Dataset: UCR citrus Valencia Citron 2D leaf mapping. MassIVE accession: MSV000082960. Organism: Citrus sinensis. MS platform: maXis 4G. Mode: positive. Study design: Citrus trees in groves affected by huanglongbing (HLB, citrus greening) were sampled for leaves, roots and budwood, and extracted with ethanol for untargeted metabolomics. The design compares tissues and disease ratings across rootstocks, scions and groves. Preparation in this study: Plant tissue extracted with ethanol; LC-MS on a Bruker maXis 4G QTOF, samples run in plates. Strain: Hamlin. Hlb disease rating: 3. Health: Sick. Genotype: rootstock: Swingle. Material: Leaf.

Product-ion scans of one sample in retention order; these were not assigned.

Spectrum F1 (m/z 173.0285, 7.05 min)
strong (>30%): 150.0138
medium (5-30%): 132.0020 149.0204 149.9389 149.9584 160.9860 161.0358 170.0421
weak (<5%): 74.9320 84.9588 88.9399 92.9513 110.0107 116.9862 129.0290 133.9283 148.0924 148.9741 151.9868 153.9772

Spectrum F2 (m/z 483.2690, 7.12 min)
strong (>30%): 311.2571
medium (5-30%): 252.0645 259.0900 312.2652 313.2336 367.1731 446.8621 469.9137
weak (<5%): 97.1016 98.9817 111.0788 127.0377 176.8774 273.0970 297.9022 349.4053 352.8952 408.8954 415.8439 424.5081 429.9337 463.5103

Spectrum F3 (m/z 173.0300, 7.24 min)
strong (>30%): 150.0142
medium (5-30%): 84.9544 89.0175 98.9991 122.0185 125.9890 132.0008 132.0666 149.9784 170.0263
weak (<5%): 162.0092

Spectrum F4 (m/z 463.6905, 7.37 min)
strong (>30%): 84.0427 130.0501 463.6906
medium (5-30%): 177.0299 178.0533 181.0544 233.0668 252.0976 273.1047 280.0834 296.1185 324.1250 355.8103 368.8803 369.3660 383.1538 386.8672 393.1240 441.5041 454.6660 459.2211 461.2191

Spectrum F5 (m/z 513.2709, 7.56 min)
strong (>30%): 513.2748
medium (5-30%): 85.0647 207.0161 269.0978 299.0052 331.1550 335.1961 341.8638 350.1640 367.1799 385.1816 385.9857 401.8486 403.8822 407.2750 424.8297 430.2429 442.8616 459.6523 476.9546 511.2578 511.7503

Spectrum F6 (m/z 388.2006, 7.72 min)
strong (>30%): 345.2180 379.1966 379.6969
medium (5-30%): 74.9787 120.9666 189.0211 230.0890 233.0899 259.1999 273.9987 281.1029 295.8911 299.1141 327.8527 331.3436 346.2218 349.1462 356.0909 367.9126 380.2006 381.1859 388.1953

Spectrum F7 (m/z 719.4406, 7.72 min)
strong (>30%): 281.1760 333.2328 539.3712 557.3860
medium (5-30%): 105.0691 187.1171 207.1382 259.2054 260.2108 397.0952 453.2851 455.2303 520.7414 527.3881 540.3763 558.3773 559.4155 567.4349 660.9745 678.1392 678.2474 683.1683

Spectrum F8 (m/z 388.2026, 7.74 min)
strong (>30%): 345.2168
medium (5-30%): 120.9637 233.0909 299.1136 346.2151 363.2291 379.1986 379.6921
weak (<5%): 120.8843 277.8974 329.8979 345.0951 363.1545 364.2312 368.8749 377.4427

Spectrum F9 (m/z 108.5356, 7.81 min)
strong (>30%): 98.5126
medium (5-30%): 87.0044 96.0068 106.5368

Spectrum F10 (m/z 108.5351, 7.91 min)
strong (>30%): 87.0034 96.0088 104.0368
medium (5-30%): 97.9909

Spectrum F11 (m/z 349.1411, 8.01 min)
strong (>30%): 349.1448
medium (5-30%): 122.0907 227.9462 269.0970 295.3608 312.8977 320.8453 329.8815 337.0858 347.3745
weak (<5%): 201.0061 263.9100 271.0469 273.0947 283.8878 298.9011 300.8886 311.8961 313.1307 318.3577 323.3761 336.9197

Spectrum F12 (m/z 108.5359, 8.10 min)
strong (>30%): 95.9574 96.0100
medium (5-30%): 86.0080
